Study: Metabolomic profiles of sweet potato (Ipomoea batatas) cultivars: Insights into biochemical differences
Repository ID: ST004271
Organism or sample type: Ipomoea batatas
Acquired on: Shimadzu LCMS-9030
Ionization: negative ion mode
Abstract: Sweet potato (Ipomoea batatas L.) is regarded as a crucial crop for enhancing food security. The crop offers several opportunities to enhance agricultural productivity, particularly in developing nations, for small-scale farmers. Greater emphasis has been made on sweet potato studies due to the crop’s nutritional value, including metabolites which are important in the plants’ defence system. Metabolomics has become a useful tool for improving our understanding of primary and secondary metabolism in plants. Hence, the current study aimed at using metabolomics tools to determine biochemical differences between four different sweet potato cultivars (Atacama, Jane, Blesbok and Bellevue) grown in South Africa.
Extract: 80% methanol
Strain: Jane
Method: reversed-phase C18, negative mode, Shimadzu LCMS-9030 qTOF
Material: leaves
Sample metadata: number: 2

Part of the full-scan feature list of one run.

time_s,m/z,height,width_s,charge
461,551.2593,3.1e3,9,-
461,556.4642,1.4e3,3,-
461,581.1473,1.1e3,2,-
461,556.0387,1.1e3,2,-
461,583.1893,2.4e3,13,-
461,481.8606,1.2e3,3,-
461,601.2168,1.2e3,12,-
461,446.3792,9.4e2,2,-
461,482.4536,8.8e2,2,-
462,445.3730,2.6e3,2,-
462,582.4130,1.5e3,2,-
462,481.4894,1.4e3,3,-
462,556.1844,1.4e3,2,-
462,582.4714,9.7e2,2,-
463,483.3873,2.2e3,2,-
463,555.8077,1.1e3,2,-
463,483.4279,9.7e2,2,-
463,619.2463,9.5e2,9,-
463,900.5532,9.4e2,11,-
463,598.3092,2.3e3,8,1
463,555.2009,1.7e3,2,1
464,555.1193,1.1e3,2,-
464,481.8863,9.8e2,2,-
464,481.5197,9.4e2,2,-
464,483.4086,2.5e3,1,-
464,549.4014,9.4e2,11,-
464,555.5338,1.0e3,2,-
464,659.2613,1.5e3,21,1
465,445.3585,2.1e3,1,-
465,483.3948,1.8e3,1,-
465,616.2960,9.2e2,4,-
465,409.2364,3.1e3,15,-
465,572.2930,1.3e3,9,-
465,536.3892,1.0e3,15,-
466,457.3724,1.7e3,7,-
466,299.2592,1.2e3,4,-
466,685.4831,8.9e2,15,-
466,693.4512,1.6e3,14,-
466,607.2568,2.5e3,5,1
466,615.2927,2.2e3,6,-
466,581.4310,1.4e3,2,-
466,647.2304,9.2e2,11,-
466,886.4832,8.9e2,4,-
467,410.2401,9.1e2,5,-
467,650.2914,1.3e3,10,-
467,337.2057,3.2e3,5,-
467,447.3772,2.7e3,2,-
467,448.3802,3.3e3,2,-
467,581.4651,1.7e3,8,-
467,445.3615,1.3e3,1,-
468,447.8404,1.5e3,2,-
468,448.2229,1.2e3,1,-
468,447.7593,9.6e2,1,-
468,448.0240,1.7e3,1,-
468,447.6518,1.1e3,1,-
468,280.1702,1.4e3,1,-
469,447.8999,1.6e3,2,-
469,447.2114,1.5e3,2,-
469,403.1642,2.0e3,6,-
469,653.3029,1.4e3,6,-
470,447.7761,3.4e3,16,-
470,384.1614,1.7e3,8,-
470,601.1863,3.2e3,13,-
470,595.3993,1.9e3,4,1
470,517.2458,1.6e3,14,-
470,442.1671,1.5e3,7,-
470,507.2091,1.4e3,10,-
470,448.2170,3.3e3,16,-
470,505.2104,3.0e3,16,-
470,651.2153,2.1e3,9,-
470,447.4655,1.7e3,3,-
470,615.1657,1.5e3,11,-
470,449.7562,1.3e3,2,-
470,134.8943,2.5e3,10,-
470,985.4818,1.4e3,10,-
470,582.1470,1.3e3,6,-
470,136.8916,1.1e3,8,-
470,530.1752,2.6e3,6,1
470,448.7923,2.6e3,4,-
470,447.9921,2.5e3,11,-
471,547.4359,1.3e3,4,-
471,602.1887,1.2e3,13,-
471,280.1688,3.0e3,2,-
471,447.7451,3.0e3,9,-
471,448.5654,2.0e3,18,-
471,568.1505,1.6e3,8,-
471,447.5917,3.0e3,10,-
471,447.7598,1.8e3,2,-
471,449.0884,1.7e3,11,-
471,448.4871,1.6e3,4,-
471,532.2290,1.4e3,9,-
471,986.4855,9.4e2,12,-
471,577.2090,9.3e2,6,-
471,953.5154,9.1e2,9,-
471,448.1914,2.8e3,8,-
471,447.1865,2.4e3,4,-
471,447.4481,2.3e3,8,-
471,449.6613,1.6e3,17,-
471,449.1428,1.2e3,11,-
471,617.1657,9.6e2,13,-
